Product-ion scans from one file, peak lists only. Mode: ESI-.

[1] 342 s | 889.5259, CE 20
strong (>30%): 889.524
weak (<5%): 178.235

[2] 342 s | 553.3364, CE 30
strong (>30%): 553.335
weak (<5%): 187.109 297.146 382.246 372.871 492.282 278.905 535.324 318.898 425.288

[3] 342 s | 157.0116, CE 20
strong (>30%): 89.024
weak (<5%): 99.925

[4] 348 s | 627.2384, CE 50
strong (>30%): 265.131 137.073
medium (5-30%): 127.052 283.142 96.010 113.036 114.021 167.047 266.135 123.057

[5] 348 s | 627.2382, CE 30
strong (>30%): 283.141 397.184
medium (5-30%): 211.036 265.131 398.188 284.145 114.020 609.227 228.063 194.094

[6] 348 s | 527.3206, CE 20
strong (>30%): 527.320

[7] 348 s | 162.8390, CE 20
strong (>30%): 162.839
weak (<5%): 73.029 125.873 119.907 74.032 59.013 118.992

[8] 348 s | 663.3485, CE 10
strong (>30%): 663.347

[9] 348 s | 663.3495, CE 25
strong (>30%): 663.348 627.372
medium (5-30%): 628.375 188.094

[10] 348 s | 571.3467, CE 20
strong (>30%): 571.346
weak (<5%): 434.871

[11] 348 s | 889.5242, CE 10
strong (>30%): 889.523

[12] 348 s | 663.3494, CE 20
strong (>30%): 663.348
medium (5-30%): 627.372
weak (<5%): 628.375 188.093

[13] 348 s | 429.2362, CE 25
strong (>30%): 383.230
medium (5-30%): 384.233 356.183
weak (<5%): 357.186

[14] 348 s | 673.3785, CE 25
strong (>30%): 627.372
medium (5-30%): 628.375 188.094

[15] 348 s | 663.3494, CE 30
strong (>30%): 627.372
medium (5-30%): 628.375 663.348 188.093
weak (<5%): 297.145

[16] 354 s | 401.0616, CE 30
strong (>30%): 96.960
medium (5-30%): 281.112 258.030
weak (<5%): 268.051 333.053 303.094 286.061

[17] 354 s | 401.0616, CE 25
strong (>30%): 96.960
medium (5-30%): 281.112 258.030 286.062
weak (<5%): 333.053 268.051 314.056 303.094

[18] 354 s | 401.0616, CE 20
strong (>30%): 96.960
medium (5-30%): 314.057
weak (<5%): 286.062 281.112 333.053 401.061 268.051 381.055 258.030 303.094

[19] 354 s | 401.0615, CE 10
strong (>30%): 401.061 96.960
medium (5-30%): 381.055 314.057
weak (<5%): 270.978 333.053 358.083

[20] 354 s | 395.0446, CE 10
strong (>30%): 395.044
weak (<5%): 96.959 259.129 326.841 281.111

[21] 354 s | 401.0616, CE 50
strong (>30%): 96.960
weak (<5%): 283.088 263.101 301.098 281.112 212.025 79.957

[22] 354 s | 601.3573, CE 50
strong (>30%): 187.109 83.051 357.215
medium (5-30%): 169.099 297.146 143.120 229.168 213.089 339.204 81.035

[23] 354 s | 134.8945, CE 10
strong (>30%): 134.894
medium (5-30%): 89.024
weak (<5%): 91.912 89.917 99.925

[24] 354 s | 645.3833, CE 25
strong (>30%): 645.382
weak (<5%): 297.146 474.294 187.109

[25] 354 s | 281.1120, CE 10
strong (>30%): 281.112
medium (5-30%): 281.248
weak (<5%): 280.236

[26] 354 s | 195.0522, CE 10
strong (>30%): 195.052
weak (<5%): 180.029 151.923

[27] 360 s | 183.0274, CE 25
strong (>30%): 115.040
weak (<5%): 94.917 71.050 116.043 57.975

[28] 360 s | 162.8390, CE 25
strong (>30%): 162.839
weak (<5%): 73.029 125.873 59.014 74.033 118.992 119.907 99.925

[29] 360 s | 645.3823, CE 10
strong (>30%): 645.381

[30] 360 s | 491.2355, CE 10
strong (>30%): 88.988 491.235
weak (<5%): 401.240 60.993

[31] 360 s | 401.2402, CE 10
strong (>30%): 401.240

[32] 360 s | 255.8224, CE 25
strong (>30%): 219.845
medium (5-30%): 220.845
weak (<5%): 186.929

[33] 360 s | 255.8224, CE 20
strong (>30%): 219.845
medium (5-30%): 186.929 220.845
weak (<5%): 255.822 217.850

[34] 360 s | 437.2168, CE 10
strong (>30%): 437.216

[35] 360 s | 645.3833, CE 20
strong (>30%): 645.382
weak (<5%): 304.914

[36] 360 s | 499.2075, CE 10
strong (>30%): 96.960 499.207 454.151

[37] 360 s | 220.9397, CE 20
strong (>30%): 148.955
medium (5-30%): 220.939
weak (<5%): 149.954 152.917 131.907

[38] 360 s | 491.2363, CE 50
strong (>30%): 88.989
medium (5-30%): 60.994
weak (<5%): 89.025 284.070 282.055

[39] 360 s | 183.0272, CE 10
strong (>30%): 115.040
medium (5-30%): 183.027
weak (<5%): 116.043 138.906

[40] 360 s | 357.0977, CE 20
strong (>30%): 96.960
weak (<5%): 268.051

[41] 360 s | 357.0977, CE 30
strong (>30%): 96.960
weak (<5%): 268.051

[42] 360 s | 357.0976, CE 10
strong (>30%): 96.960
weak (<5%): 357.096

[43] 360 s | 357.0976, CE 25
strong (>30%): 96.960
weak (<5%): 268.051

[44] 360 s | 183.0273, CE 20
strong (>30%): 115.040
weak (<5%): 116.043 94.917 71.050

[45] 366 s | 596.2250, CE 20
strong (>30%): 96.960
medium (5-30%): 298.141

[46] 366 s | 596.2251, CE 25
strong (>30%): 96.960
weak (<5%): 298.141

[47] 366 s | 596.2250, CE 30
strong (>30%): 96.960
weak (<5%): 298.140

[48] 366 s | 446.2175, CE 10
strong (>30%): 446.217
medium (5-30%): 356.906
weak (<5%): 401.240 242.943 310.930 310.857 378.918 200.965

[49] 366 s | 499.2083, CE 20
strong (>30%): 96.961
medium (5-30%): 454.152
weak (<5%): 294.885

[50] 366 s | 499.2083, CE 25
strong (>30%): 96.961
medium (5-30%): 454.152

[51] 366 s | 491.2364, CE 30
strong (>30%): 88.989
medium (5-30%): 60.994 455.159
weak (<5%): 89.025 401.241

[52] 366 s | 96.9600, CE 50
strong (>30%): 79.957 96.960

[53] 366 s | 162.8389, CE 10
strong (>30%): 162.839
weak (<5%): 125.873 119.050 118.992 119.907 73.029 59.013

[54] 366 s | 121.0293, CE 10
strong (>30%): 121.029
weak (<5%): 120.054 120.898 119.980 119.907

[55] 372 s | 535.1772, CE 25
strong (>30%): 535.176 251.029 402.139 305.123
medium (5-30%): 420.149 132.031 283.141 154.012 403.143 229.047

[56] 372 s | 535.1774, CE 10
strong (>30%): 535.176

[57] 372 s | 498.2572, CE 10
strong (>30%): 498.256
weak (<5%): 480.246 219.845 96.959 216.908

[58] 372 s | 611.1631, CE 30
strong (>30%): 96.960 398.167 513.195 283.141 397.184
medium (5-30%): 132.030 399.171 380.157 514.197 254.856

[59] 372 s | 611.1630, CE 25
strong (>30%): 513.195 96.960 398.167
medium (5-30%): 397.184 514.197 132.030 283.141 399.170 254.856
weak (<5%): 380.157

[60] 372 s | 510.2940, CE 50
strong (>30%): 212.141 83.051 187.109 382.246 194.130
medium (5-30%): 322.178 169.099 151.088 143.120 297.146

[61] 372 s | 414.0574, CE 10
strong (>30%): 414.057 378.080
medium (5-30%): 379.083 345.929 346.982 346.802
weak (<5%): 278.914 346.901 209.926 345.986

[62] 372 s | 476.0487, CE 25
strong (>30%): 96.960
medium (5-30%): 113.024
weak (<5%): 356.098 174.956 338.947 476.048 394.044

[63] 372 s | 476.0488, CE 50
strong (>30%): 96.960
medium (5-30%): 165.043
weak (<5%): 115.040 180.066 85.030 80.965 79.957 89.024

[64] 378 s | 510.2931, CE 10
strong (>30%): 510.292

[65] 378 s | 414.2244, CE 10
strong (>30%): 414.224
weak (<5%): 414.058

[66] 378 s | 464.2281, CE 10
strong (>30%): 464.227
weak (<5%): 428.250

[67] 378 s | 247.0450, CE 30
strong (>30%): 179.057
medium (5-30%): 180.061
weak (<5%): 164.034 116.928

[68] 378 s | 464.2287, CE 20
strong (>30%): 464.228 428.251
medium (5-30%): 429.254

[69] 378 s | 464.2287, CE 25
strong (>30%): 428.251 464.228
medium (5-30%): 429.254
weak (<5%): 152.996

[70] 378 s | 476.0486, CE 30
strong (>30%): 96.960
medium (5-30%): 113.024
weak (<5%): 180.067 174.956 338.947 80.965

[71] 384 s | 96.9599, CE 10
strong (>30%): 96.960

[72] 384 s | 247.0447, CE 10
strong (>30%): 179.057
medium (5-30%): 247.044 180.061
weak (<5%): 200.880

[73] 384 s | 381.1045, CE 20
strong (>30%): 179.057
medium (5-30%): 180.061
weak (<5%): 244.998 206.068

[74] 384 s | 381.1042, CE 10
strong (>30%): 179.057 381.103
medium (5-30%): 312.985
weak (<5%): 180.060 244.997

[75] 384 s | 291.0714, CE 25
strong (>30%): 179.057
medium (5-30%): 180.061
weak (<5%): 219.899

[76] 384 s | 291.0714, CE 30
strong (>30%): 179.057
medium (5-30%): 180.061

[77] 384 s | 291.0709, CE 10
strong (>30%): 179.057 291.070
weak (<5%): 180.061 247.893 203.903 263.869

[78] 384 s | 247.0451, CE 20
strong (>30%): 179.057
medium (5-30%): 180.061
weak (<5%): 116.928

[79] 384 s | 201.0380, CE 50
strong (>30%): 89.024
medium (5-30%): 99.926 172.886 96.960
weak (<5%): 57.976 121.029 83.931 87.008 116.948 71.014

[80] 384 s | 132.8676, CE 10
strong (>30%): 132.867
weak (<5%): 73.029 59.013 89.024

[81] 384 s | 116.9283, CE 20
strong (>30%): 116.928
medium (5-30%): 99.926
weak (<5%): 71.050

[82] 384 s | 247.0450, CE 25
strong (>30%): 179.057
medium (5-30%): 180.061
weak (<5%): 116.928

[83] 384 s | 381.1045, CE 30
strong (>30%): 179.057
medium (5-30%): 180.061
weak (<5%): 244.998 146.961

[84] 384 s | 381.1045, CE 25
strong (>30%): 179.057
weak (<5%): 180.061 244.998

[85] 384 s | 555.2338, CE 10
strong (>30%): 555.233

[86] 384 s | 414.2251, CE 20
strong (>30%): 414.224
weak (<5%): 396.214 378.081 358.199 384.214 145.051

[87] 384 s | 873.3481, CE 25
strong (>30%): 582.251
medium (5-30%): 583.254 115.040 199.109 112.985
weak (<5%): 89.024 92.927 102.956 94.925 183.027

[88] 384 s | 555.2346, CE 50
strong (>30%): 96.961 475.277 304.188 83.051
medium (5-30%): 286.177 476.281 414.225 268.167 457.267 305.192

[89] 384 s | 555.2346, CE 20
strong (>30%): 555.234
weak (<5%): 475.276

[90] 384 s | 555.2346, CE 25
strong (>30%): 555.234
medium (5-30%): 475.277
weak (<5%): 476.281 96.960

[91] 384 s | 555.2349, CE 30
strong (>30%): 555.234 475.277
medium (5-30%): 476.281 96.961

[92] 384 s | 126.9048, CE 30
strong (>30%): 126.905
weak (<5%): 125.873

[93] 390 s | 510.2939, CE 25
strong (>30%): 510.293
weak (<5%): 382.246 492.282 322.177 466.303

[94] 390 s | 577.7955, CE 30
strong (>30%): 282.073
medium (5-30%): 283.077
weak (<5%): 425.192 96.960 568.789 238.083 88.040 427.249 569.292 425.693

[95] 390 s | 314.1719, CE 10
strong (>30%): 314.171

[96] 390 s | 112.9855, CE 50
strong (>30%): 68.995

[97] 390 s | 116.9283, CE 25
strong (>30%): 116.928 99.925
weak (<5%): 71.050 100.926

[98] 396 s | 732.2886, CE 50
strong (>30%): 115.052 113.073 181.099 110.026 224.141
medium (5-30%): 73.042 109.018 96.010 277.168 97.041

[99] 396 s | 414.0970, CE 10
strong (>30%): 414.096 368.091
medium (5-30%): 369.094
weak (<5%): 96.959 367.082 346.800

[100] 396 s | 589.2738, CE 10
strong (>30%): 589.273
weak (<5%): 571.264

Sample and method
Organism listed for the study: Homo sapiens
Title: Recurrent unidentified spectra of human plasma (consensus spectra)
